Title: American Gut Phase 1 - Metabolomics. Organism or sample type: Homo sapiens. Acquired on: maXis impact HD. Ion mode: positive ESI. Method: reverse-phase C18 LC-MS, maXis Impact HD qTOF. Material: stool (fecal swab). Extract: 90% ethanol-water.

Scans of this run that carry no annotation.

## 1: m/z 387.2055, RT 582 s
#	MZ	abundance
1	387.200	100
2	385.258	33
3	383.036	3
4	341.193	19
5	283.246	4
6	216.928	5
7	168.077	7

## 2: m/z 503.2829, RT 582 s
#	MZ	abundance
1	503.284	100
2	501.391	3
3	501.314	11
4	500.455	3
5	500.367	2
6	491.329	3
7	487.257	2
8	485.734	3
9	477.383	2
10	471.360	3
11	445.247	3
12	431.384	2
13	411.260	5
14	399.230	4
15	357.354	3
16	339.230	4
17	332.070	2
18	312.303	3
19	280.267	2
20	174.177	2
21	95.082	4
22	87.044	4

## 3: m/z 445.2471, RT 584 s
#	MZ	abundance
1	443.512	18
2	443.333	100
3	443.304	100
4	443.195	11
5	440.675	11
6	404.995	11
7	401.242	9
8	400.241	9
9	399.234	35
10	387.181	18
11	374.329	10
12	343.212	11
13	341.195	28
14	339.326	11
15	284.910	14
16	277.090	12
17	247.120	16
18	174.116	16
19	171.120	23
20	80.948	14

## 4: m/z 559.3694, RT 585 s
#	MZ	abundance
1	559.378	100
2	557.539	7
3	557.473	8
4	557.383	13
5	557.327	5
6	556.342	6
7	552.196	5
8	538.529	5
9	531.610	7
10	518.701	4
11	516.308	6
12	515.329	6
13	502.511	5
14	495.253	5
15	412.273	5
16	353.231	5
17	261.180	4
18	233.172	4
19	147.086	12
20	124.079	6
21	117.092	6
22	87.042	10

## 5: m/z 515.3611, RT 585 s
#	MZ	abundance
1	515.355	100
2	513.813	6
3	513.397	12
4	513.337	7
5	512.503	18
6	512.393	7
7	476.990	6
8	437.137	4
9	430.219	5
10	427.807	5
11	377.212	7
12	329.218	4
13	300.795	4
14	256.263	5
15	206.082	4
16	190.898	5
17	135.117	5
18	134.108	4
19	133.087	7
20	101.062	12
21	83.061	7

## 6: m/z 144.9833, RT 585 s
#	MZ	abundance
1	131.964	14
2	121.965	100
3	98.949	4

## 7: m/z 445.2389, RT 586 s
#	MZ	abundance
1	445.243	100
2	443.332	12
3	443.299	14
4	443.271	11
5	442.113	3
6	427.182	5
7	426.309	5
8	400.234	4
9	399.237	20
10	399.043	6
11	341.020	4
12	269.228	3
13	259.044	4
14	241.024	5
15	216.075	4
16	176.064	5
17	168.069	3
18	123.087	7

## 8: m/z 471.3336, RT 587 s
#	MZ	abundance
1	471.332	100
2	469.459	6
3	469.281	3
4	468.325	4
5	433.253	3
6	299.253	3
7	208.142	4

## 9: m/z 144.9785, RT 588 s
#	MZ	abundance
1	144.981	31
2	131.961	15
3	121.965	100
4	80.938	3

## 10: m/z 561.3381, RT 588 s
#	MZ	abundance
1	559.513	41
2	559.383	100
3	559.318	8
4	558.532	5
5	544.936	5
6	517.320	4
7	515.364	8
8	515.313	17
9	443.202	5
10	376.280	4
11	370.196	4
12	326.806	5
13	310.307	15
14	309.319	6
15	285.301	7
16	282.279	8
17	281.301	5
18	274.261	6
19	265.175	5
20	226.031	6
21	191.096	6
22	171.136	7

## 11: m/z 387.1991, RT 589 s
#	MZ	abundance
1	387.196	100
2	385.282	13
3	385.146	3
4	382.817	3
5	371.225	3
6	371.161	3
7	342.194	4
8	341.191	10
9	340.226	3
10	339.345	5
11	309.144	4
12	283.166	7
13	168.071	5
14	131.069	4
15	87.045	8

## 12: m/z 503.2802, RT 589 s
#	MZ	abundance
1	503.287	100
2	501.510	7
3	501.378	13
4	501.341	8
5	501.270	4
6	459.278	8
7	457.270	29
8	443.330	4
9	439.350	5
10	435.147	8
11	420.843	5
12	411.316	6
13	399.231	10
14	377.265	5
15	371.217	4
16	355.291	5
17	345.142	4
18	341.187	4
19	198.089	6
20	147.081	10
21	122.093	6
22	115.966	6

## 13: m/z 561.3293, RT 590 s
#	MZ	abundance
1	561.327	82
2	559.519	11
3	559.379	100
4	559.274	4
5	559.004	4
6	558.381	4
7	515.314	10
8	497.051	6
9	484.554	5
10	339.142	4
11	310.314	15
12	294.280	6
13	281.294	4
14	258.950	5
15	233.132	5
16	223.993	4
17	204.131	4
18	171.102	4
19	151.109	5
20	149.057	5
21	147.120	5
22	84.078	4

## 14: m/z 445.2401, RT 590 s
#	MZ	abundance
1	445.244	100
2	443.400	5
3	443.332	23
4	443.301	25
5	443.040	4
6	442.511	5
7	428.343	5
8	388.112	5
9	341.204	4
10	283.157	6
11	239.990	4
12	226.949	5
13	203.177	4
14	165.089	7

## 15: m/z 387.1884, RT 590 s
#	MZ	abundance
1	385.425	13
2	385.289	88
3	385.252	100
4	383.899	12
5	371.219	17
6	342.191	14
7	341.195	36
8	340.350	14
9	339.173	12
10	319.225	15
11	303.051	9
12	293.912	17
13	284.149	14
14	251.218	29
15	189.155	13
16	151.148	14
17	149.095	15
18	87.046	23

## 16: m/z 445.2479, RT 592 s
#	MZ	abundance
1	443.339	57
2	443.302	100
3	443.111	7
4	417.422	9
5	399.244	9
6	370.996	7
7	353.230	11
8	342.219	11
9	341.198	16
10	300.176	9
11	290.291	13
12	262.144	6
13	179.097	11
14	174.097	9
15	161.094	9
16	121.097	11

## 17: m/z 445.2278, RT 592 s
#	MZ	abundance
1	443.334	100
2	443.228	14
3	443.175	10
4	442.492	15
5	442.369	10
6	418.242	10
7	400.238	12
8	399.233	26
9	399.211	14
10	376.988	14
11	222.976	16
12	133.968	16
13	124.007	22
14	110.031	19

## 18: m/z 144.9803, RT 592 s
#	MZ	abundance
1	144.983	31
2	132.963	4
3	131.962	14
4	121.966	100

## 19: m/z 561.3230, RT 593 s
#	MZ	abundance
1	561.321	95
2	559.513	21
3	559.453	10
4	559.383	100
5	559.160	5
6	523.449	5
7	515.319	14
8	505.284	6
9	469.318	4
10	411.249	4
11	399.248	6
12	367.266	4
13	311.317	4
14	310.310	11
15	282.277	7
16	281.286	5
17	278.171	4
18	241.100	4
19	203.020	5
20	180.067	4
21	124.088	4
22	112.120	4

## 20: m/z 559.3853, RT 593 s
#	MZ	abundance
1	559.383	100
2	557.377	10
3	556.468	4
4	516.328	4
5	515.304	4
6	503.206	7
7	500.347	6
8	499.382	13
9	459.295	4
10	429.283	4
11	335.187	5
12	317.290	4
13	315.279	5
14	312.286	5
15	309.266	6
16	285.072	5
17	279.056	4
18	236.033	4
19	124.085	10
20	121.104	6
21	89.058	7
22	87.044	7

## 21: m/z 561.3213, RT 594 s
#	MZ	abundance
1	561.325	100
2	559.518	16
3	559.382	92
4	559.309	4
5	559.280	4
6	558.906	7
7	516.318	5
8	515.316	4
9	505.334	4
10	493.242	4
11	457.278	10
12	444.211	3
13	421.323	3
14	299.295	3
15	282.280	7
16	282.247	4
17	280.261	5
18	214.810	5
19	185.965	6
20	177.054	5
21	133.101	6
22	124.089	7

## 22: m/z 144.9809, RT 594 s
#	MZ	abundance
1	144.980	27
2	131.960	16
3	121.965	100

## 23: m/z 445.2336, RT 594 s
#	MZ	abundance
1	443.336	100
2	443.281	54
3	427.355	17
4	411.120	12
5	399.232	24
6	397.981	20
7	340.982	13
8	319.116	14
9	145.935	12

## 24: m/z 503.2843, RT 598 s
#	MZ	abundance
1	503.282	100
2	501.372	4
3	501.315	10
4	501.001	4
5	500.357	3
6	460.183	5
7	458.279	3
8	457.288	7
9	437.205	5
10	415.223	3
11	412.275	3
12	397.039	3
13	383.182	3
14	369.223	3
15	357.190	4
16	357.121	4
17	346.160	5
18	343.169	4
19	339.117	3
20	322.101	3
21	220.185	3

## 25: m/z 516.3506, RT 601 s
#	MZ	abundance
1	514.613	55
2	514.210	61
3	513.500	77
4	513.376	65
5	513.330	100
6	479.338	87
7	475.285	55
8	469.309	58
9	448.925	61
10	411.278	87
11	229.240	84
12	223.131	65
13	181.949	71
14	90.973	81
15	78.974	90

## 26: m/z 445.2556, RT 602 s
#	MZ	abundance
1	443.331	100
2	443.307	71
3	442.425	11
4	442.282	14
5	426.389	10
6	417.382	13
7	403.119	11
8	401.991	9
9	401.250	10
10	399.226	13
11	362.182	8
12	341.182	10
13	130.156	12

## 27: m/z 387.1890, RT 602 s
#	MZ	abundance
1	385.289	28
2	385.252	100
3	371.229	35
4	342.169	24
5	341.198	28
6	339.247	19
7	318.229	55
8	284.151	22
9	283.159	41
10	252.962	28
11	235.124	42
12	219.021	22
13	201.055	35
14	147.047	33
15	98.131	40

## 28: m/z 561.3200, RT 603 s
#	MZ	abundance
1	561.325	100
2	559.520	21
3	559.381	80
4	558.442	3
5	558.357	4
6	558.313	4
7	517.117	4
8	515.322	17
9	511.720	3
10	501.039	5
11	399.236	4
12	348.219	4
13	309.326	7
14	299.316	4
15	299.126	5
16	282.260	4
17	281.301	8
18	216.925	4
19	203.124	4
20	200.862	4
21	152.054	4
22	87.045	5

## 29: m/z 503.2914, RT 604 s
#	MZ	abundance
1	501.441	16
2	501.380	21
3	501.334	100
4	487.004	22
5	458.276	38
6	457.280	60
7	446.418	26
8	445.240	22
9	437.198	19
10	433.195	19
11	343.172	17
12	144.933	14

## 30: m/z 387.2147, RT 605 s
#	MZ	abundance
1	385.294	82
2	385.254	100
3	342.692	10
4	342.198	21
5	341.194	14
6	340.712	13
7	339.341	14
8	339.308	13
9	336.155	10
10	329.153	21
11	321.132	16
12	319.931	16
13	318.996	35
14	283.157	28
15	282.860	15
16	261.097	21
17	131.044	13

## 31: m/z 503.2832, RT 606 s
#	MZ	abundance
1	503.283	100
2	501.384	6
3	501.327	18
4	501.058	4
5	484.863	3
6	458.276	7
7	457.280	7
8	437.221	4
9	427.219	6
10	411.275	4
11	399.239	7
12	372.357	4
13	365.182	3
14	298.066	4
15	219.148	5
16	218.989	4
17	123.055	6

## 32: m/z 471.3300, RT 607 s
#	MZ	abundance
1	471.329	100
2	469.339	7
3	469.311	5
4	469.257	6
5	468.970	5
6	453.303	5
7	431.314	6
8	422.973	7
9	400.966	4
10	386.984	5
11	336.802	4
12	295.223	6
13	236.990	5
14	221.119	5

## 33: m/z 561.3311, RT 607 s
#	MZ	abundance
1	561.324	100
2	559.518	50
3	559.382	76
4	559.219	6
5	558.400	5
6	543.473	5
7	517.342	5
8	515.326	12
9	501.310	4
10	479.316	4
11	457.276	4
12	308.264	6
13	256.030	4
14	245.880	6
15	243.940	5
16	233.036	4
17	207.097	4
18	192.906	7
19	171.137	5
20	147.115	8
21	124.084	5
22	107.084	5

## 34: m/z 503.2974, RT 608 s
#	MZ	abundance
1	501.340	100
2	501.266	40
3	500.189	21
4	476.286	28
5	457.287	93
6	457.244	25
7	438.201	27
8	436.900	25
9	411.271	29
10	401.258	38
11	400.228	32
12	399.248	21
13	394.002	33
14	370.997	25
15	369.228	46
16	317.033	21
17	240.969	35
18	222.975	22
19	111.113	24

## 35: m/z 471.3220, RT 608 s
#	MZ	abundance
1	469.321	100
2	468.657	45
3	468.341	60
4	449.964	75
5	415.267	62
6	406.121	42
7	396.031	52
8	344.231	50
9	239.145	62
10	236.167	52
11	200.074	55
12	196.987	80
13	90.975	57

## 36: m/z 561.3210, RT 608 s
#	MZ	abundance
1	561.326	100
2	559.514	31
3	559.378	97
4	559.278	6
5	536.354	3
6	518.966	5
7	515.329	5
8	487.410	4
9	469.312	6
10	435.354	7
11	411.316	6
12	401.003	3
13	375.080	4
14	341.193	4
15	299.307	6
16	282.281	5
17	226.113	4
18	189.155	4
19	183.063	3
20	149.137	5
21	133.090	4
22	124.081	3

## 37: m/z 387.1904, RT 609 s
#	MZ	abundance
1	385.395	22
2	385.272	100
3	384.977	21
4	343.209	17
5	341.189	61
6	329.143	16
7	325.007	20
8	318.991	22
9	260.995	39
10	177.111	22
11	83.084	25

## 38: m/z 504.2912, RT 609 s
#	MZ	abundance
1	502.443	24
2	502.334	39
3	501.341	100
4	501.195	25
5	486.045	37
6	457.291	60
7	457.273	47
8	456.216	25
9	401.345	26
10	400.233	22
11	399.227	32
12	346.973	30
13	340.212	38
14	311.289	25
15	299.059	28
16	269.794	40
17	237.108	24
18	159.062	26

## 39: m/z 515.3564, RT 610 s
#	MZ	abundance
1	515.356	100
2	513.529	7
3	513.468	3
4	513.389	14
5	513.199	4
6	512.499	5
7	474.007	5
8	470.324	4
9	295.042	4
10	284.287	4
11	260.955	5
12	256.272	4
13	239.075	4
14	162.997	4
15	147.044	5
16	145.996	7
17	133.022	4
18	124.110	5

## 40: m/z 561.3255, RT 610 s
#	MZ	abundance
1	561.328	100
2	559.521	37
3	559.383	89
4	559.306	4
5	558.371	3
6	543.368	3
7	516.325	7
8	515.324	6
9	501.755	4
10	430.525	3
11	375.163	3
12	341.231	4
13	328.014	4
14	311.285	3
15	310.310	3
16	299.307	4
17	282.277	3
18	264.269	3
19	242.285	4
20	233.156	4
21	145.084	3
22	124.088	4

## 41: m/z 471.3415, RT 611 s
#	MZ	abundance
1	469.318	100
2	469.212	62
3	468.998	37
4	468.347	56
5	428.990	23
6	427.265	25
7	425.321	34
8	408.223	32
9	403.124	33
10	400.999	41
11	397.258	30
12	386.986	60
13	352.959	30
14	305.931	27
15	304.974	41
16	293.992	30
17	240.239	55
18	177.115	58
19	138.903	23
20	115.075	26
21	90.979	52
22	87.045	30

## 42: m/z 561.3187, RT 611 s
#	MZ	abundance
1	561.322	100
2	559.522	20
3	559.383	68
4	559.302	3
5	516.325	4
6	515.318	5
7	514.339	3
8	502.957	3
9	473.280	5
10	443.258	3
11	412.340	3
12	411.275	3
13	394.229	3
14	372.964	3
15	340.200	3
16	310.306	3
17	309.320	3
18	307.082	4
19	282.283	7
20	281.299	6
21	233.180	4
22	116.049	3

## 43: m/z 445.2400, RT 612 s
#	MZ	abundance
1	445.243	100
2	443.342	28
3	443.297	39
4	443.199	3
5	399.238	21
6	399.181	5
7	393.056	3
8	378.299	3
9	320.148	4
10	295.185	4
11	270.254	5
12	170.110	6
13	163.109	6
14	155.062	4
15	148.954	5
16	140.038	3
17	118.069	5
18	109.099	4
19	87.041	5

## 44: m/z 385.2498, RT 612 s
#	MZ	abundance
1	383.275	100
2	382.075	14
3	370.109	16
4	341.189	29
5	339.338	24
6	338.344	17
7	314.981	17
8	294.160	19
9	247.988	25
10	218.919	24

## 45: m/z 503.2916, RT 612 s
#	MZ	abundance
1	503.285	100
2	501.382	4
3	501.341	13
4	500.358	4
5	500.338	3
6	469.250	3
7	461.001	5
8	458.271	4
9	457.267	16
10	419.691	3
11	398.970	4
12	369.218	5
13	352.224	4
14	337.243	3
15	333.138	4
16	298.995	4
17	208.971	5
18	173.130	3
19	119.085	6

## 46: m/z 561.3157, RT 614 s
#	MZ	abundance
1	559.515	19
2	559.384	100
3	559.290	5
4	559.127	4
5	558.991	5
6	558.370	3
7	548.374	3
8	541.509	4
9	539.772	3
10	513.372	3
11	503.327	3
12	501.350	3
13	490.986	4
14	457.287	5
15	442.319	4
16	415.250	5
17	330.841	4
18	307.228	5
19	282.281	6
20	228.954	4
21	180.111	4
22	122.924	3

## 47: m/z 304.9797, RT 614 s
#	MZ	abundance
1	303.108	100
2	268.148	41
3	222.970	34
4	201.042	36
5	185.130	56
6	176.037	36
7	136.077	41

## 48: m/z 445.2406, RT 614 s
#	MZ	abundance
1	445.237	100
2	443.333	11
3	443.294	20
4	443.206	6
5	442.981	3
6	442.719	3
7	438.073	2
8	427.293	3
9	424.990	2
10	400.230	2
11	399.226	9
12	311.221	3
13	277.068	3
14	239.125	4
15	187.036	2
16	176.065	3
17	167.157	4
18	125.019	4
19	96.923	2

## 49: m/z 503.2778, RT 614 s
#	MZ	abundance
1	503.281	100
2	501.510	4
3	501.400	4
4	501.334	11
5	501.269	3
6	501.184	2
7	488.287	2
8	485.370	2
9	482.936	4
10	458.286	6
11	457.273	7
12	415.239	3
13	401.312	2
14	399.242	8
15	368.981	3
16	349.189	3
17	314.978	3
18	302.208	3
19	295.189	4
20	277.058	3
21	252.125	2
22	126.061	3

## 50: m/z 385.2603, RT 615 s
#	MZ	abundance
1	385.257	100
2	383.276	33
3	383.233	11
4	341.191	24
5	333.177	11
6	283.152	13
7	268.994	10
8	216.924	11
9	189.161	10
10	106.969	11

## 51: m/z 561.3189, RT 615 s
#	MZ	abundance
1	559.522	43
2	559.383	100
3	559.315	7
4	558.410	5
5	555.570	7
6	521.281	4
7	517.326	6
8	517.055	5
9	515.321	8
10	515.290	4
11	458.420	4
12	457.286	7
13	457.226	4
14	436.986	5
15	423.688	5
16	327.341	5
17	310.273	4
18	282.279	8
19	254.105	4
20	203.133	6
21	130.157	5
22	75.032	4

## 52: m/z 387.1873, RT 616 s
#	MZ	abundance
1	385.291	76
2	385.251	100
3	342.196	15
4	341.204	50
5	340.348	15
6	319.159	18
7	139.059	19
8	123.111	13
9	120.988	23
10	111.116	18

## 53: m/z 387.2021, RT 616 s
#	MZ	abundance
1	387.198	100
2	385.307	7
3	385.253	17
4	383.445	3
5	371.225	3
6	342.195	3
7	341.215	9
8	341.167	3
9	336.264	5
10	320.147	3
11	283.156	5
12	229.970	5
13	174.853	4
14	168.070	4
15	90.976	3
16	80.950	8

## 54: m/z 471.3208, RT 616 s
#	MZ	abundance
1	471.325	100
2	469.379	8
3	469.302	8
4	469.270	6
5	468.477	6
6	468.436	9
7	468.363	7
8	431.145	8
9	423.322	6
10	307.068	8
11	251.046	6
12	207.117	6
13	148.118	7
14	119.087	5

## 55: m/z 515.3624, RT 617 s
#	MZ	abundance
1	513.455	35
2	474.009	46
3	473.968	46
4	461.281	37
5	450.142	48
6	447.025	37
7	446.982	48
8	446.270	96
9	427.247	37
10	389.144	46
11	381.800	100
12	349.308	61
13	312.184	46
14	287.144	50
15	283.262	80
16	260.783	43
17	205.108	41
18	176.133	43

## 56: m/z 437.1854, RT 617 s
#	MZ	abundance
1	437.184	19
2	435.329	6
3	435.217	11
4	435.012	11
5	434.855	6
6	400.980	6
7	377.204	8
8	368.994	5
9	312.983	6
10	267.171	7
11	251.267	8
12	203.125	6
13	116.991	5
14	109.061	8
15	101.094	8
16	98.983	100
17	85.101	6

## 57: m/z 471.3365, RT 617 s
#	MZ	abundance
1	469.270	100
2	469.225	55
3	441.335	64
4	402.983	45
5	349.084	79
6	336.984	38
7	298.823	30
8	251.030	50
9	231.191	30
10	216.025	52
11	133.101	36

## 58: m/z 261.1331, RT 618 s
#	MZ	abundance
1	161.096	40
2	96.080	77
3	90.976	100

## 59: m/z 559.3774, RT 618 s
#	MZ	abundance
1	559.380	100
2	556.285	3
3	515.318	21
4	457.247	4
5	447.111	5
6	429.248	5
7	425.206	6
8	411.265	5
9	393.039	4
10	377.246	4
11	291.234	3
12	285.123	5
13	277.038	4
14	266.984	3
15	217.106	6
16	211.165	4
17	203.190	5
18	203.127	6
19	187.114	4
20	172.130	5
21	89.060	4
22	87.043	5

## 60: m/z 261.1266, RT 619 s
#	MZ	abundance
1	261.130	100
2	258.990	4
3	230.879	11
4	228.899	5
5	204.984	7
6	192.953	5
7	161.098	8
8	138.102	4
9	90.975	6

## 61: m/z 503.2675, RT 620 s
#	MZ	abundance
1	501.422	17
2	501.343	81
3	500.998	28
4	500.708	19
5	457.282	100
6	443.159	20
7	437.224	20
8	437.170	25
9	413.239	23
10	387.280	13
11	376.991	19
12	349.272	14
13	307.018	15
14	241.108	18
15	231.061	16

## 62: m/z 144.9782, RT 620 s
#	MZ	abundance
1	144.981	25
2	132.095	3
3	131.961	17
4	126.969	2
5	122.973	3
6	121.965	100

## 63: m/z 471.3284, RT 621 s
#	MZ	abundance
1	471.329	100
2	469.320	13
3	469.195	3
4	468.186	3
5	452.481	2
6	452.406	4
7	427.275	2
8	399.176	5
9	380.980	3
10	336.837	5
11	327.974	3
12	302.822	2
13	271.101	5
14	218.919	3
15	90.975	3
